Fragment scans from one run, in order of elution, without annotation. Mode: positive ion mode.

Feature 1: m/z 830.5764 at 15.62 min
BEGIN PEAKS
{184.0310, 49}
{185.0566, 9}
{457.4211, 6}
{508.2653, 7}
{570.4976, 10}
{645.3398, 33}
{683.6215, 6}
{684.4380, 10}
{685.4265, 23}
{686.5071, 11}
{694.4349, 8}
{710.7078, 7}
{743.4080, 13}
{745.3386, 22}
{770.9885, 20}
{771.8546, 12}
{787.4090, 7}
{798.6250, 8}
{812.5424, 100}
{813.3671, 35}
{821.7793, 8}
{822.5479, 8}
END PEAKS

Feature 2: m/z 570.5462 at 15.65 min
BEGIN PEAKS
{121.0011, 4}
{123.0656, 3}
{125.0557, 3}
{135.0279, 8}
{137.1506, 3}
{149.1232, 6}
{151.1346, 4}
{163.1916, 4}
{207.1048, 5}
{225.1076, 42}
{254.2222, 19}
{271.2483, 6}
{272.2257, 87}
{273.2337, 3}
{328.3505, 14}
{371.2472, 4}
{458.1411, 11}
{496.4371, 10}
{513.2308, 15}
{514.1688, 100}
{515.2461, 6}
{553.4136, 8}
END PEAKS

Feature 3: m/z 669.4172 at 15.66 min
BEGIN PEAKS
{103.9497, 20}
{266.8182, 22}
{351.2237, 25}
{417.4102, 22}
{431.7774, 21}
{470.7299, 20}
{499.2377, 100}
{555.3013, 82}
{611.3598, 35}
{611.9830, 24}
{629.6520, 20}
{652.6096, 22}
END PEAKS

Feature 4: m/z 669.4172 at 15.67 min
BEGIN PEAKS
{253.3144, 13}
{339.2397, 16}
{365.1906, 12}
{367.2694, 20}
{387.3212, 14}
{447.4846, 20}
{459.2212, 12}
{481.4050, 16}
{533.2383, 29}
{538.0543, 12}
{539.2017, 17}
{548.4728, 17}
{555.2252, 12}
{584.2510, 41}
{587.2058, 14}
{606.2361, 15}
{609.1899, 29}
{610.7449, 29}
{611.4725, 95}
{649.2761, 21}
{651.3470, 100}
{652.4665, 15}
END PEAKS

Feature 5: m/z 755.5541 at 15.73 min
BEGIN PEAKS
{124.9997, 3}
{184.0733, 100}
{185.0770, 11}
{570.5476, 35}
END PEAKS

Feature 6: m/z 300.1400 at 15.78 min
BEGIN PEAKS
{101.0814, 12}
{110.0747, 8}
{113.0972, 6}
{124.9270, 5}
{136.0272, 11}
{137.0991, 4}
{168.0444, 36}
{172.2047, 7}
{191.8101, 9}
{199.1643, 18}
{204.2611, 5}
{214.9949, 7}
{226.1945, 8}
{238.2526, 13}
{241.1935, 22}
{242.0843, 19}
{258.0645, 5}
{259.0790, 5}
{265.0092, 7}
{282.2217, 100}
{283.2197, 92}
{283.9905, 8}
END PEAKS

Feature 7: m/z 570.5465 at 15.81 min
BEGIN PEAKS
{121.0866, 4}
{123.0717, 5}
{135.0531, 10}
{137.0154, 5}
{149.1579, 6}
{151.1150, 5}
{153.0778, 3}
{158.1261, 3}
{163.0073, 4}
{172.1669, 4}
{207.1472, 5}
{225.1319, 46}
{254.2850, 24}
{271.3247, 8}
{272.2878, 100}
{328.2995, 16}
{496.5090, 12}
{514.4192, 5}
{553.4468, 3}
END PEAKS

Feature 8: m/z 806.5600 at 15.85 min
BEGIN PEAKS
{183.9827, 100}
{184.9662, 19}
{185.9793, 4}
{222.0864, 4}
{477.1727, 3}
{537.2570, 17}
{606.3307, 9}
{620.4858, 3}
{621.3556, 33}
{634.4581, 4}
{648.3502, 5}
{649.4343, 5}
{650.3832, 16}
{760.4108, 4}
{788.5003, 3}
END PEAKS

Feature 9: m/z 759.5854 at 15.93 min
BEGIN PEAKS
{281.0728, 28}
{282.0341, 31}
{459.2855, 17}
{502.7958, 20}
{504.0143, 34}
{505.0159, 37}
{570.3163, 62}
{594.3727, 23}
{619.4662, 18}
{629.4238, 19}
{638.5236, 35}
{640.4925, 27}
{645.4385, 19}
{697.5183, 21}
{699.4106, 78}
{700.4965, 81}
{701.4283, 99}
{729.4567, 33}
{730.5609, 20}
{740.8728, 25}
{741.5483, 100}
{742.3221, 25}
END PEAKS

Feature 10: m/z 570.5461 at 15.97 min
BEGIN PEAKS
{120.9837, 5}
{123.0484, 7}
{135.0118, 11}
{137.0983, 5}
{149.1040, 6}
{151.1473, 3}
{153.0882, 4}
{158.1178, 4}
{163.0469, 4}
{207.1027, 7}
{225.1299, 55}
{253.3134, 3}
{254.2447, 21}
{272.2766, 100}
{328.1482, 16}
{496.4604, 13}
END PEAKS

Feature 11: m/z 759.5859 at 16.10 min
BEGIN PEAKS
{184.1299, 33}
{281.1119, 42}
{282.0595, 23}
{341.0322, 19}
{429.0685, 18}
{430.0813, 17}
{503.0392, 33}
{504.0333, 58}
{574.4955, 20}
{635.4523, 17}
{643.4902, 15}
{671.3450, 14}
{675.1863, 19}
{698.2883, 13}
{699.5958, 51}
{700.5246, 24}
{701.4420, 31}
{723.4349, 23}
{740.8971, 30}
{741.5936, 100}
{742.5060, 25}
{750.0731, 15}
END PEAKS

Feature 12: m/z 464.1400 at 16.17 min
BEGIN PEAKS
{95.1122, 4}
{105.9355, 4}
{113.9598, 5}
{122.8518, 5}
{149.0452, 22}
{150.0434, 5}
{151.0420, 6}
{341.0138, 18}
{342.0201, 15}
{343.0148, 100}
{358.9196, 5}
{359.0287, 10}
{360.0276, 9}
{361.0260, 79}
{370.9270, 5}
{431.0862, 32}
END PEAKS

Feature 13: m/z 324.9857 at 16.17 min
BEGIN PEAKS
{123.0083, 28}
{125.0653, 8}
{137.0070, 18}
{169.0394, 13}
{181.1335, 9}
{193.0227, 15}
{213.2034, 8}
{225.0934, 9}
{227.1159, 8}
{237.0375, 17}
{247.1186, 14}
{251.1159, 16}
{253.1264, 12}
{264.0200, 11}
{265.0453, 10}
{267.0370, 32}
{278.9514, 8}
{283.1904, 9}
{284.1711, 7}
{289.1748, 12}
{306.2247, 37}
{307.1740, 100}
END PEAKS

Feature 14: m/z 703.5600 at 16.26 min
BEGIN PEAKS
{183.9564, 100}
{184.9485, 30}
{185.9737, 10}
{684.4507, 4}
{685.4804, 13}
END PEAKS

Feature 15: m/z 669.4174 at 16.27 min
BEGIN PEAKS
{90.8671, 7}
{184.0744, 10}
{207.2088, 7}
{268.7375, 8}
{325.8387, 7}
{343.7448, 6}
{403.0135, 9}
{499.2397, 100}
{500.2439, 21}
{555.3020, 74}
{556.3041, 30}
{611.3640, 25}
{612.3671, 11}
END PEAKS

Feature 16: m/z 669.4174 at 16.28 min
BEGIN PEAKS
{301.0593, 4}
{543.4553, 4}
{544.5931, 10}
{545.4415, 11}
{611.3146, 100}
{651.3401, 6}
{652.4678, 7}
END PEAKS

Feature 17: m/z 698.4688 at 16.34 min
BEGIN PEAKS
{611.2229, 100}
{638.3527, 15}
{639.4682, 13}
{681.3951, 6}
END PEAKS

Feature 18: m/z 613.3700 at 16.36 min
BEGIN PEAKS
{444.1793, 5}
{445.1821, 4}
{499.2381, 5}
{500.2426, 51}
{501.2456, 100}
{556.3058, 11}
{557.3086, 55}
{613.3731, 8}
END PEAKS

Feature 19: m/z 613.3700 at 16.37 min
BEGIN PEAKS
{500.2659, 6}
{501.2444, 9}
{555.4832, 5}
{556.3589, 48}
{557.2899, 100}
END PEAKS

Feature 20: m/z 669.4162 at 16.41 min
BEGIN PEAKS
{297.1385, 11}
{325.2623, 8}
{349.2716, 13}
{357.0285, 8}
{381.0591, 19}
{408.2803, 18}
{422.2656, 11}
{520.1291, 12}
{539.4241, 12}
{544.6056, 29}
{545.5543, 24}
{556.5242, 10}
{593.3085, 14}
{609.3698, 10}
{610.2444, 26}
{611.2856, 100}
{625.2870, 8}
{627.7838, 12}
{639.0508, 8}
{639.8627, 16}
{651.3815, 25}
{652.4825, 34}
END PEAKS

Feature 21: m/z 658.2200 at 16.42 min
BEGIN PEAKS
{163.0604, 7}
{237.0794, 100}
{238.0799, 30}
{239.0758, 40}
{311.0981, 5}
{313.0953, 4}
END PEAKS

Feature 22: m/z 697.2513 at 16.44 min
BEGIN PEAKS
{321.1574, 6}
{505.4729, 6}
{514.5114, 6}
{516.5088, 47}
{517.5749, 29}
{518.5912, 6}
{534.4032, 16}
{535.5424, 9}
{567.3901, 5}
{599.6293, 4}
{610.1028, 4}
{623.6027, 4}
{637.6926, 18}
{638.4279, 100}
{639.4348, 4}
{649.6193, 4}
{668.6192, 4}
{678.9728, 12}
{679.7264, 12}
{680.5953, 8}
{684.5253, 7}
{695.6610, 4}
END PEAKS

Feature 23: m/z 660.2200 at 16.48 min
BEGIN PEAKS
{163.0601, 6}
{165.0569, 5}
{237.0792, 91}
{238.0797, 51}
{239.0757, 100}
{240.0768, 21}
{241.0720, 11}
{311.0980, 3}
{313.0957, 8}
END PEAKS

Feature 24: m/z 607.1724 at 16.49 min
BEGIN PEAKS
{132.9216, 10}
{148.9012, 6}
{162.9475, 83}
{180.9251, 6}
{207.0209, 5}
{236.9793, 100}
{280.9776, 5}
{310.9784, 88}
{355.0619, 3}
{384.3987, 4}
{385.0136, 78}
{551.2011, 8}
{589.3704, 3}
END PEAKS

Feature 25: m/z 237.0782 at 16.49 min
BEGIN PEAKS
{89.0483, 8}
{103.9969, 73}
{110.8552, 5}
{112.9404, 5}
{123.0683, 10}
{135.0529, 7}
{148.9667, 4}
{159.1167, 8}
{172.1422, 5}
{177.0840, 30}
{178.1039, 6}
{179.1817, 32}
{191.2292, 10}
{201.2336, 7}
{205.1378, 3}
{207.8565, 8}
{209.2404, 3}
{219.0184, 100}
END PEAKS

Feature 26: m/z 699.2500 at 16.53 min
BEGIN PEAKS
{183.2274, 16}
{237.1004, 20}
{274.1524, 13}
{279.2866, 18}
{281.1106, 24}
{293.3112, 14}
{295.1695, 42}
{311.1043, 14}
{334.8098, 14}
{455.2878, 21}
{479.2554, 19}
{491.2528, 23}
{569.0967, 24}
{584.5073, 29}
{612.0621, 29}
{613.0286, 16}
{628.4501, 32}
{639.4141, 100}
{643.2020, 16}
{680.6759, 43}
{681.6586, 53}
{682.6927, 49}
END PEAKS

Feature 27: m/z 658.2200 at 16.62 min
BEGIN PEAKS
{163.0602, 6}
{237.0793, 100}
{238.0799, 28}
{239.0759, 42}
{311.0981, 4}
{313.0946, 4}
END PEAKS

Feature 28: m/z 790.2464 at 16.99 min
BEGIN PEAKS
{124.9998, 3}
{146.9817, 4}
{149.0447, 8}
{184.0732, 100}
{223.0636, 7}
{225.0436, 5}
{237.0794, 33}
{266.9995, 5}
{281.0514, 17}
{285.0092, 14}
{299.0612, 13}
{341.0178, 23}
{355.0699, 49}
{359.0283, 16}
{415.0368, 5}
{429.0882, 4}
{607.4706, 3}
END PEAKS

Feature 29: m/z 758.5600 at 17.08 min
BEGIN PEAKS
{124.9996, 4}
{184.0731, 100}
{185.0768, 26}
{186.0775, 11}
END PEAKS

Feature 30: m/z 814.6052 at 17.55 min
BEGIN PEAKS
{184.0731, 100}
{185.9056, 5}
{316.7580, 6}
{334.2207, 4}
{416.3599, 5}
{502.3297, 74}
{503.3324, 32}
{504.3469, 17}
{524.3160, 28}
{525.3173, 12}
{610.8582, 5}
{710.1002, 5}
{796.5806, 12}
END PEAKS

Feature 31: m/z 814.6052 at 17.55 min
BEGIN PEAKS
{502.2260, 9}
{503.2330, 3}
{504.2643, 5}
{628.4878, 3}
{629.5115, 11}
{673.0570, 15}
{674.0856, 13}
{755.5638, 6}
{756.4977, 100}
{796.7866, 6}
END PEAKS

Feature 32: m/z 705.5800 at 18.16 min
BEGIN PEAKS
{184.0732, 100}
{185.0768, 27}
{186.0776, 10}
END PEAKS

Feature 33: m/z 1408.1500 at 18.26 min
BEGIN PEAKS
{686.5288, 4}
{703.5112, 88}
{704.4877, 100}
{705.4868, 18}
{717.4875, 3}
{718.5465, 4}
{886.5067, 50}
{887.5551, 71}
{888.5679, 16}
END PEAKS

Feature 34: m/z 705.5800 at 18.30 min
BEGIN PEAKS
{124.9997, 4}
{184.0732, 100}
{185.0768, 26}
{186.0776, 10}
END PEAKS

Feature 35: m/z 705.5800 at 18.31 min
BEGIN PEAKS
{183.9641, 100}
{184.9871, 29}
{185.9797, 12}
{686.4307, 5}
{687.4818, 12}
END PEAKS

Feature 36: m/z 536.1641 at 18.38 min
BEGIN PEAKS
{147.0658, 15}
{149.0449, 49}
{167.0556, 6}
{221.0846, 15}
{223.0639, 11}
{225.0430, 3}
{239.0953, 4}
{281.0513, 100}
{299.0619, 68}
{326.9660, 13}
{341.0179, 17}
{344.9767, 16}
{355.0700, 3}
{359.0289, 11}
{415.0371, 57}
{503.1086, 4}
END PEAKS

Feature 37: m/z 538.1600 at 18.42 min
BEGIN PEAKS
{147.0657, 25}
{149.0448, 81}
{150.0437, 12}
{151.0415, 21}
{167.0554, 10}
{221.0841, 20}
{223.0657, 14}
{281.0511, 87}
{282.0515, 41}
{283.0485, 100}
{299.0614, 60}
{300.0621, 31}
{301.0591, 67}
{326.9657, 8}
{328.9630, 19}
{343.0150, 21}
{344.9764, 11}
{346.9738, 24}
{361.0257, 15}
{415.0369, 12}
{416.0369, 12}
{417.0347, 83}
END PEAKS

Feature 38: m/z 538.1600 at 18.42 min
BEGIN PEAKS
{280.9986, 9}
{282.0204, 4}
{283.0034, 12}
{504.3571, 6}
{505.0340, 39}
{521.0159, 100}
END PEAKS

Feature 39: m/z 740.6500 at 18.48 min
BEGIN PEAKS
{183.9958, 100}
{184.9941, 26}
{185.9884, 9}
{710.4897, 5}
{711.1923, 3}
{722.5831, 16}
END PEAKS

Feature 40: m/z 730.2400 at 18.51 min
BEGIN PEAKS
{184.0122, 87}
{184.9787, 5}
{237.0019, 17}
{681.0239, 100}
{711.5383, 9}
{712.5979, 5}
END PEAKS

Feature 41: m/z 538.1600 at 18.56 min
BEGIN PEAKS
{147.0658, 28}
{149.0449, 83}
{150.0439, 14}
{151.0417, 24}
{221.0846, 16}
{223.0653, 14}
{281.0513, 98}
{282.0519, 44}
{283.0488, 100}
{299.0617, 66}
{300.0626, 25}
{301.0593, 74}
{326.9665, 9}
{328.9629, 16}
{341.0178, 8}
{343.0168, 23}
{346.9737, 22}
{361.0261, 13}
{415.0371, 12}
{416.0364, 16}
{417.0351, 99}
{505.1072, 10}
END PEAKS

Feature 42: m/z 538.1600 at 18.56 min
BEGIN PEAKS
{280.9348, 10}
{281.9961, 6}
{282.9651, 10}
{504.3112, 5}
{504.9852, 41}
{521.0182, 100}
END PEAKS

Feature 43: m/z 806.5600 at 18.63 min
BEGIN PEAKS
{124.9998, 4}
{146.9818, 53}
{147.9853, 4}
{184.0733, 100}
{313.2738, 5}
{314.2773, 5}
{490.2408, 3}
{600.5073, 14}
{601.5107, 7}
{621.4860, 15}
{622.4890, 86}
{623.4917, 46}
{746.4816, 17}
{747.4857, 10}
{806.5602, 4}
END PEAKS

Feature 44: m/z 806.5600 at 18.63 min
BEGIN PEAKS
{183.9924, 3}
{621.5638, 4}
{622.4495, 17}
{623.4340, 7}
{745.8224, 18}
{746.5150, 100}
{747.3672, 29}
END PEAKS

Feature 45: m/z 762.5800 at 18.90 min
BEGIN PEAKS
{124.9997, 4}
{184.0732, 100}
{185.0769, 44}
{186.0776, 47}
{187.0811, 10}
END PEAKS

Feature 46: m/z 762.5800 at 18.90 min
BEGIN PEAKS
{184.0279, 100}
{185.0166, 59}
{186.0395, 63}
{187.0291, 13}
{188.0704, 4}
END PEAKS

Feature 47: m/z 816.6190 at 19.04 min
BEGIN PEAKS
{184.0611, 4}
{502.3030, 7}
{504.4319, 4}
{631.5559, 10}
{674.8608, 11}
{675.6779, 14}
{757.7821, 12}
{758.6040, 100}
{799.5952, 4}
END PEAKS

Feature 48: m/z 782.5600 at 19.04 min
BEGIN PEAKS
{146.9818, 27}
{184.0732, 100}
{576.5073, 6}
{577.5110, 9}
{597.4832, 5}
{598.4890, 18}
{599.4920, 28}
{722.4811, 12}
{723.4845, 24}
{782.5596, 20}
END PEAKS

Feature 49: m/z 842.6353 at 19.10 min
BEGIN PEAKS
{184.1078, 4}
{659.4570, 11}
{783.4711, 87}
{784.6173, 100}
END PEAKS

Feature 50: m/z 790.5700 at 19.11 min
BEGIN PEAKS
{184.0405, 100}
{478.3945, 5}
{480.4263, 4}
{502.3092, 8}
{503.3899, 4}
{504.3642, 8}
{550.3252, 12}
{601.5844, 6}
{605.5585, 33}
{607.5598, 4}
{649.5753, 18}
{650.6384, 5}
{662.6025, 15}
{731.5368, 14}
END PEAKS

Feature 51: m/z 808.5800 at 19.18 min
BEGIN PEAKS
{184.0407, 10}
{623.5268, 3}
{624.5284, 19}
{625.5271, 7}
{747.7264, 12}
{748.5394, 100}
{749.4267, 34}
END PEAKS

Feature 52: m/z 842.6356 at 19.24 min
BEGIN PEAKS
{146.9817, 46}
{184.0729, 34}
{307.2587, 3}
{637.5181, 21}
{659.4996, 100}
{783.4921, 16}
END PEAKS

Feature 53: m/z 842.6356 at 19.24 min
BEGIN PEAKS
{659.4603, 13}
{783.4313, 100}
{784.5103, 23}
END PEAKS

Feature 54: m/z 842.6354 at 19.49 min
BEGIN PEAKS
{91.8785, 5}
{96.0037, 5}
{110.0682, 5}
{146.9822, 18}
{184.0733, 100}
{254.3088, 4}
{426.0692, 5}
{458.7908, 4}
{617.0636, 5}
{637.5428, 7}
{653.5872, 5}
{659.5285, 27}
{782.5057, 5}
{783.5234, 35}
END PEAKS

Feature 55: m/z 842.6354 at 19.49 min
BEGIN PEAKS
{184.0224, 6}
{782.4229, 15}
{783.4789, 100}
{784.4908, 83}
{785.1102, 4}
END PEAKS

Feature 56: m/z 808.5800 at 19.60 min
BEGIN PEAKS
{184.0343, 48}
{623.5953, 3}
{624.5021, 17}
{625.4987, 7}
{747.5055, 11}
{748.4857, 100}
{749.4598, 37}
END PEAKS

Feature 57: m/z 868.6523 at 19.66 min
BEGIN PEAKS
{184.0729, 100}
{337.9530, 30}
{507.1954, 36}
{507.3108, 36}
END PEAKS

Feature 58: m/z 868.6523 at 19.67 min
BEGIN PEAKS
{462.4286, 3}
{528.3467, 3}
{806.6312, 5}
{808.3964, 17}
{809.5441, 13}
{810.5981, 100}
{832.4612, 5}
{833.6172, 4}
{850.6211, 4}
END PEAKS

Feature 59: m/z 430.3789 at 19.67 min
BEGIN PEAKS
{136.0318, 6}
{164.0503, 54}
{165.0428, 100}
{166.0369, 16}
{177.0776, 3}
{191.1445, 5}
{205.0710, 56}
{206.1662, 6}
{219.1329, 4}
{387.3218, 15}
{401.3215, 8}
{402.3713, 7}
{411.3544, 4}
{412.3315, 13}
END PEAKS

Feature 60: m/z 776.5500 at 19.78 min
BEGIN PEAKS
{385.2087, 18}
{386.2063, 32}
{387.2010, 19}
{390.2062, 73}
{391.2021, 100}
{392.1843, 47}
{592.4412, 7}
{593.4381, 4}
{635.4373, 4}
{716.4427, 39}
{717.4277, 24}
{757.4712, 7}
{758.4567, 24}
END PEAKS

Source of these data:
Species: Homo sapiens
Mass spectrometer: LTQ Velos ETD
Material: blood plasma
Method: LC-MS/MS lipidomics, positive mode
Clinical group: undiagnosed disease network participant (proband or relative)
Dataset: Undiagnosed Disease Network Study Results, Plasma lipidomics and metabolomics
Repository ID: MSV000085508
